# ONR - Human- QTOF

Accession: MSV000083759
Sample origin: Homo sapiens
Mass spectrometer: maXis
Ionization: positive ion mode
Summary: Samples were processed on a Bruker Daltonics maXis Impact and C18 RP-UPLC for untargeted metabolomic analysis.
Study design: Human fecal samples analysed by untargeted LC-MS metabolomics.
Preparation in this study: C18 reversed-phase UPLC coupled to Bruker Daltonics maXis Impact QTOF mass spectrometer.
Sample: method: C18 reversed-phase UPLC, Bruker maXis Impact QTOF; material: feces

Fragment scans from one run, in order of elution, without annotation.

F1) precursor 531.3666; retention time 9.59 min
137.0572; 29 / 171.1008; 27 / 227.1284; 54 / 245.1370; 40 / 249.1068; 37 / 341.3025; 75 / 528.3897; 39 / 529.3519; 47 / 529.3877; 91 / 531.3654; 999

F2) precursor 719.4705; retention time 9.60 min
211.0927; 67 / 227.1306; 26 / 437.2149; 90 / 531.3619; 118 / 532.3638; 33 / 551.3818; 38 / 716.4377; 44 / 716.4966; 55 / 717.4873; 234 / 719.4696; 999

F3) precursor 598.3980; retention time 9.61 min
123.0417; 21 / 125.0982; 21 / 299.1624; 60 / 301.1747; 36 / 401.2291; 60 / 409.3510; 49 / 595.4134; 84 / 596.3839; 27 / 596.4340; 35 / 598.3976; 999

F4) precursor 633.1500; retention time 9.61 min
305.1727; 72 / 317.1708; 75 / 357.0689; 89 / 573.3739; 97 / 574.3795; 61 / 598.8986; 127 / 629.4194; 64 / 630.4548; 110 / 631.4321; 443 / 633.1508; 999

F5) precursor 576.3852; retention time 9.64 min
233.0711; 43 / 233.1132; 30 / 263.1613; 74 / 321.1676; 32 / 449.3265; 65 / 573.3784; 203 / 573.4076; 204 / 574.3770; 99 / 574.4184; 112 / 576.3857; 999

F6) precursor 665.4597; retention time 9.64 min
211.0918; 36 / 227.1275; 27 / 311.2947; 45 / 409.2196; 132 / 410.2198; 29 / 477.3549; 75 / 505.3546; 73 / 662.4623; 68 / 663.4704; 222 / 665.4607; 999

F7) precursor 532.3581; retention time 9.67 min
125.0971; 51 / 171.1002; 55 / 189.1102; 77 / 195.0980; 39 / 227.1266; 98 / 245.1395; 49 / 279.1611; 42 / 511.4022; 48 / 529.3745; 53 / 532.3587; 999

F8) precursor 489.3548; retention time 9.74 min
233.1142; 999 / 234.1194; 117 / 235.1272; 94 / 251.1235; 45 / 487.3268; 25 / 487.3731; 66 / 489.3494; 319

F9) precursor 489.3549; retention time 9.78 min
133.1001; 26 / 149.0974; 23 / 233.1143; 999 / 234.1178; 116 / 235.1278; 66 / 251.1236; 44 / 486.2615; 24 / 487.3047; 40 / 487.3640; 60 / 489.3532; 240

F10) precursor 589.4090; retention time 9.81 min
233.1149; 44 / 263.1587; 131 / 333.1676; 181 / 334.1689; 39 / 475.3417; 25 / 586.3945; 27 / 587.3935; 157 / 587.4284; 109 / 587.5503; 999 / 589.4083; 658

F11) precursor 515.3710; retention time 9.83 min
123.0432; 55 / 233.1135; 445 / 234.1170; 73 / 235.1269; 55 / 261.1457; 999 / 262.1488; 165 / 313.2800; 30 / 361.1935; 28 / 513.3999; 35 / 515.3727; 241

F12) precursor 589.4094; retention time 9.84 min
137.0565; 27 / 263.1612; 109 / 307.1877; 28 / 331.1499; 27 / 333.1686; 99 / 334.1684; 36 / 335.1846; 21 / 587.3904; 85 / 587.5481; 613 / 589.4073; 999
